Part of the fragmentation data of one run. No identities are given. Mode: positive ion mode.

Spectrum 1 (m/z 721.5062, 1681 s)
strong (>30%): 469.1959 595.3337
medium (5-30%): 103.0236 151.1508 172.2139 194.7988 255.7427 371.1631 385.1888 401.3899 443.1212 465.5597 492.2358 549.9301 553.2811 602.0609

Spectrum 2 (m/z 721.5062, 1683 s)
strong (>30%): 595.3125 702.6243 703.5514 704.4439
medium (5-30%): 267.1749 283.2514 373.2065 385.1447 431.3509 447.2417 463.2059 469.1270 479.2672 504.1518 505.4857 521.2956 549.6602 561.4098 575.3370 591.3290 594.6730 596.3917 607.2161 609.1613 633.4095 636.2628 647.3807 661.1931 662.1673 663.4011 673.4967 674.8170 677.4738 685.4812 686.6713 689.3522

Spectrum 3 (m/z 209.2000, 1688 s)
strong (>30%): 148.9669 166.9625 191.0543
medium (5-30%): 139.0369 182.2264

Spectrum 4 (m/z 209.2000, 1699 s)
strong (>30%): 149.0092 166.9390 190.9859
medium (5-30%): 139.1385 182.2237

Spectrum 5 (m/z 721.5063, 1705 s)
strong (>30%): 287.1108 469.1966 595.3379
medium (5-30%): 104.9070 123.9706 215.2536 238.0697 302.8810 334.1178 399.4676 421.2545 622.3546

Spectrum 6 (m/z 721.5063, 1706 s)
strong (>30%): 595.2657 661.5051 703.6165 704.5066
medium (5-30%): 267.1225 343.0345 373.1599 397.4786 435.3322 443.2030 455.4446 469.2424 475.2624 492.3626 533.2935 549.3091 559.4233 563.4590 574.0266 578.9876 591.3594 607.4372 619.3967 625.4673 636.4495 660.5955 662.4470 663.4594 664.3596 674.5581 675.5623 676.9761 685.7326 686.6100 702.6294 711.9266

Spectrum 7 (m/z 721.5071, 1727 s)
strong (>30%): 184.0753 253.7766 343.0540 352.2231 355.2835 371.1618 402.6855 469.1955 595.3322 610.8709

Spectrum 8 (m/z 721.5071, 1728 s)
strong (>30%): 595.2189 661.5433 703.5055
medium (5-30%): 269.1472 323.3085 338.3994 359.0388 368.3442 412.7539 443.1832 457.4786 463.3087 469.1342 483.4509 509.4288 533.3760 547.4520 585.1125 586.0029 591.3077 596.3195 607.3845 617.2682 621.5940 636.3862 637.1771 643.8750 662.5317 663.3350 673.4691 685.5775 693.5795 694.6612 702.8778 704.5090 712.1140

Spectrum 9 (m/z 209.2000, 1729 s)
strong (>30%): 148.9700 166.9702 191.0400
medium (5-30%): 139.0313 182.1678 190.0940

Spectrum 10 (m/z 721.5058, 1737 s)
strong (>30%): 97.9315 106.9241 134.9380 172.1284 184.0743 309.1626 334.8954 357.1457 371.1633 372.1726 469.1950 472.7957 474.1552 489.2684 595.3357 657.2677 660.9415 690.5823
medium (5-30%): 178.9352 248.0035

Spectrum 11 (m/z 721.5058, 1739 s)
strong (>30%): 585.3707 595.3572 661.2944 663.4036 702.6422 703.4510 704.3627
medium (5-30%): 247.0803 304.2864 371.1617 413.3732 425.4496 441.4249 443.5206 455.1429 465.3382 469.1865 483.3932 513.5049 515.3125 517.2657 531.0841 577.2833 591.2554 607.0975 623.4537 628.9821 636.3259 645.4687 647.4360 662.3406 664.3189 677.3712 685.6710 687.4952 701.3908

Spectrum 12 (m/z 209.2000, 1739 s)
strong (>30%): 148.9720 166.9594 191.0016
medium (5-30%): 139.0836 182.1736
weak (<5%): 100.1039

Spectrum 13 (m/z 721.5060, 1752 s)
strong (>30%): 595.2618 636.2111 661.6111 663.4329 702.9014 703.6313 704.5273
medium (5-30%): 215.1129 343.0972 357.0643 373.1510 382.3551 387.1595 425.2030 464.4508 469.1943 483.3150 533.3905 574.6085 575.4732 586.1514 591.3964 604.3574 605.1672 607.4146 611.3868 633.2113 643.6434 647.3895 659.2201 660.7712 662.5740 675.4188 678.2587 685.6166 687.3711

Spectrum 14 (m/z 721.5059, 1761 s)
strong (>30%): 181.0834 357.1498 371.1615 372.1653 469.1931 595.3283
medium (5-30%): 133.8586 141.8410 160.1633 334.1573 350.1200 351.7603 371.0666 531.3141 545.7234 659.4075 699.5764

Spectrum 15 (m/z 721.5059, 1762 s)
strong (>30%): 585.1293 595.3602 636.0851 661.4501 663.3584 685.5411 702.7541 703.5117 704.4283
medium (5-30%): 285.2071 371.1287 387.2087 465.2827 506.3453 517.3016 531.3663 533.5389 545.4617 547.2495 550.4236 586.0027 591.2620 594.3243 632.3763 633.2375 643.4567 647.4953 649.4451 658.6930 660.3986 662.5334 665.4178 673.3989 686.2795 694.5393 712.8030

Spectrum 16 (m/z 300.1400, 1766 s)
strong (>30%): 240.2596 241.3050 283.2406
medium (5-30%): 112.1464 150.9453 177.9537 186.1954 258.1422
weak (<5%): 150.0588 159.1037 206.9046 226.1996 239.1275

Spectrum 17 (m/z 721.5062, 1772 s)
strong (>30%): 243.9937 357.1487 371.1632 372.1665 469.1951 595.3452
medium (5-30%): 100.9252 107.9674 165.0959 167.1618 270.2107 346.6631 380.0305 416.2689 449.8969 515.6961 693.3172

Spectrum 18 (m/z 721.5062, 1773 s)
strong (>30%): 595.3302 661.3392 703.5972 721.5081
medium (5-30%): 414.2167 465.3192 483.3217 492.8784 547.3390 573.2351 585.0239 591.2986 619.0656 633.5757 636.3369 645.2925 647.3414 660.4670 662.0880 663.4323 685.3782 686.5515 694.7549 702.8250 704.3233 712.1179
weak (<5%): 339.1764 387.8495 409.0215 533.4484 537.4196 560.7161 574.5851 585.9377 605.2504 623.5312

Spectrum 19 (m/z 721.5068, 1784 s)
strong (>30%): 703.5257 721.5037
medium (5-30%): 373.1230 387.2661 469.1990 533.3510 574.3181 585.2361 586.1481 589.3468 595.2900 633.3458 636.3782 661.2061 663.3587 665.5170 666.5159 675.4891 677.3058 678.4517 685.4942 686.5023 702.7147 704.4605
weak (<5%): 401.1324 409.1328 479.2828 507.3428 531.4747 592.7217 601.5257 619.2151 627.4651 662.2617 667.6357 674.2502

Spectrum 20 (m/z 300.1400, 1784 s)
strong (>30%): 282.0059 283.1493
medium (5-30%): 150.0401 238.8056 240.1492 241.0075 253.2714 260.0371 264.1660
weak (<5%): 165.9893 185.9859 257.9832

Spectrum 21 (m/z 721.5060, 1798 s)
strong (>30%): 142.0820 144.8773 307.1588 357.1420 371.1637 372.1631 373.1228 373.1696 469.1925 510.8117 595.3336
medium (5-30%): 254.1174 261.2947 446.0117 576.8268

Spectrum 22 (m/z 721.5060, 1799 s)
strong (>30%): 584.8161 595.2470 636.2344 661.3943 663.3970 685.5872 702.5134 703.5403 704.5211
medium (5-30%): 312.3019 359.1355 385.3740 401.1440 465.3912 467.1857 509.4671 533.3839 557.3431 575.4424 577.4973 585.9324 591.3359 601.5884 607.8016 617.0864 633.3779 637.0539 645.4824 647.2786 658.0629 662.5519 664.4254 679.0306 686.7550 689.5971 694.5867

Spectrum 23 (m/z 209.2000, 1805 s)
strong (>30%): 148.9882 166.9879 191.0132
medium (5-30%): 139.1117 182.1957 189.8405

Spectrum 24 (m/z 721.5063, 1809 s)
strong (>30%): 585.0256 595.4019 661.2678 663.3159 702.6599 703.5452
medium (5-30%): 319.1063 343.2388 371.0430 373.2032 387.0347 397.1744 401.0522 442.5073 465.2478 491.2536 531.2134 533.3265 549.3096 560.9214 575.4286 591.2269 603.4655 607.3678 633.2938 636.2116 639.2994 644.9749 647.3114 658.3006 662.3558 677.0135 685.5969 694.4250 704.6329 712.2034

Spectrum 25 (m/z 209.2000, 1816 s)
strong (>30%): 148.9295 166.9221 190.9435
medium (5-30%): 139.0497 182.0965
weak (<5%): 100.0816

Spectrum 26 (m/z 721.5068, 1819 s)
strong (>30%): 123.0416 357.1459 371.1617 469.1915 595.3397
medium (5-30%): 180.9722 198.0910 206.2608 254.7874 301.1235 395.2879 668.0735

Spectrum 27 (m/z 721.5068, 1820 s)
strong (>30%): 595.3266 636.3141 661.4988 663.3054 702.6697 703.4991 704.5378
medium (5-30%): 302.1916 311.1221 371.1407 373.3277 383.2234 397.2752 447.2224 465.2913 473.3122 501.1783 523.2031 531.2188 533.1917 577.4308 584.9670 585.8387 589.3990 591.4431 607.9459 617.6290 633.5085 637.2197 658.1983 660.7457 662.5466 664.1313 675.5507 677.5306 685.4440

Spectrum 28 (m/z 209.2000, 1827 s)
strong (>30%): 148.9460 166.9510 190.9585
medium (5-30%): 139.0321 182.0960

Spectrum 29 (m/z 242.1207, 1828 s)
strong (>30%): 181.9362 199.8259 224.2060
medium (5-30%): 111.1141 156.0663 169.0740 181.1291 183.0022 184.0606 196.1804 197.1903 201.2042 206.2043 225.1683
weak (<5%): 80.9672 94.0059 140.1090 143.0343 149.0254 189.1797 223.1746

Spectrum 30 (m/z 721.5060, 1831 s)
strong (>30%): 357.1462 371.1638 372.1664 469.1982 595.3447
medium (5-30%): 123.0416 201.0100 251.2284 272.2915 328.1481 340.9590 351.1743 385.1779 651.3547

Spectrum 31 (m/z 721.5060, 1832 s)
strong (>30%): 585.1935 595.3192 633.1539 636.3150 661.5190 662.3971 663.3624 694.3815 702.6467 703.5892 704.5088
medium (5-30%): 201.1399 309.2387 342.8568 405.1739 437.1918 443.1876 465.3219 479.2610 480.5342 517.2841 552.1359 565.2718 575.4739 591.3638 607.4490 621.4902 635.3938 637.0916 639.3382 643.5209 647.5158 657.9159 660.8507 675.5997 685.4118

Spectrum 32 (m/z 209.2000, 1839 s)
strong (>30%): 148.9374 166.9817 191.0111
medium (5-30%): 139.1084 182.1669 189.7724

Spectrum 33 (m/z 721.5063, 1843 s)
strong (>30%): 585.0801 595.3308 636.3323 661.2360 663.2958 703.3384 704.4561
medium (5-30%): 221.1261 231.0990 353.1072 371.0714 373.1340 387.1625 396.7705 397.3864 443.1062 464.6859 465.3828 499.2867 533.2834 542.1930 559.2714 589.3555 591.3144 632.9481 633.8965 637.0925 647.3914 658.7300 662.3434 675.5250 677.1711 684.4498 685.3130 691.2579 702.4350

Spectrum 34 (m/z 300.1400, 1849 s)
strong (>30%): 282.2523
medium (5-30%): 101.0890 122.9334 140.8567 151.9756 240.0114 241.2301 242.1708 244.9492 276.6996

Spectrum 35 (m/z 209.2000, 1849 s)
strong (>30%): 148.9806 167.0074 190.9897
medium (5-30%): 139.1072 182.1434

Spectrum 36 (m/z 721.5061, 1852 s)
strong (>30%): 357.1484 371.1627 469.1900 595.3350
medium (5-30%): 164.9039 197.0774 259.8309 281.2943 343.0542 372.1604 373.1605

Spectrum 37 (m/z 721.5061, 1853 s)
strong (>30%): 585.0256 595.4553 636.1730 637.0975 661.4310 663.0476 685.0468 702.8221 703.5367 704.3157
medium (5-30%): 287.2637 343.1512 367.1531 409.0491 462.3255 465.5106 548.8466 559.1614 574.3820 578.7332 585.9767 589.4503 590.8037 591.4279 594.6659 606.4661 617.4733 622.5816 647.5018 658.4780 659.3703 660.4905 676.6738 685.8035 686.8344 694.7693

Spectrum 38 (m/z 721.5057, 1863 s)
strong (>30%): 123.0416 137.0573 145.1144 273.3405 280.0460 297.9182 316.9969 318.1505 357.1475 371.1635 421.9108 469.2002 491.9334 595.3473 627.8856

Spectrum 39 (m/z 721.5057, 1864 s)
strong (>30%): 584.9825 595.2611 636.3011 661.4760 663.2918 702.6239 703.5123 704.4238
medium (5-30%): 283.0938 350.1084 371.1241 373.0839 387.2203 441.3455 442.2460 443.0552 469.4106 533.3655 547.4307 551.4495 561.1340 579.4703 583.8635 585.9875 607.3445 619.3156 645.5504 647.4653 658.4733 660.8607 662.5829 675.5613 676.6518 685.4529 686.3829 694.6998

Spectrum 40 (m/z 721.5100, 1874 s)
strong (>30%): 584.9508 586.0953 595.3080 605.4557 636.4454 661.4979 663.3768 702.6755 703.5116 704.5806
medium (5-30%): 211.1091 327.0988 379.1633 387.2197 437.2717 442.0553 443.3563 469.3281 500.2053 517.2225 527.2145 531.0927 533.3837 535.5315 537.5601 563.2778 591.5104 607.3092 645.1269 647.4541 658.1582 660.5895 662.6726 675.4703 685.3886 713.3027

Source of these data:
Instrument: LTQ Velos ETD
This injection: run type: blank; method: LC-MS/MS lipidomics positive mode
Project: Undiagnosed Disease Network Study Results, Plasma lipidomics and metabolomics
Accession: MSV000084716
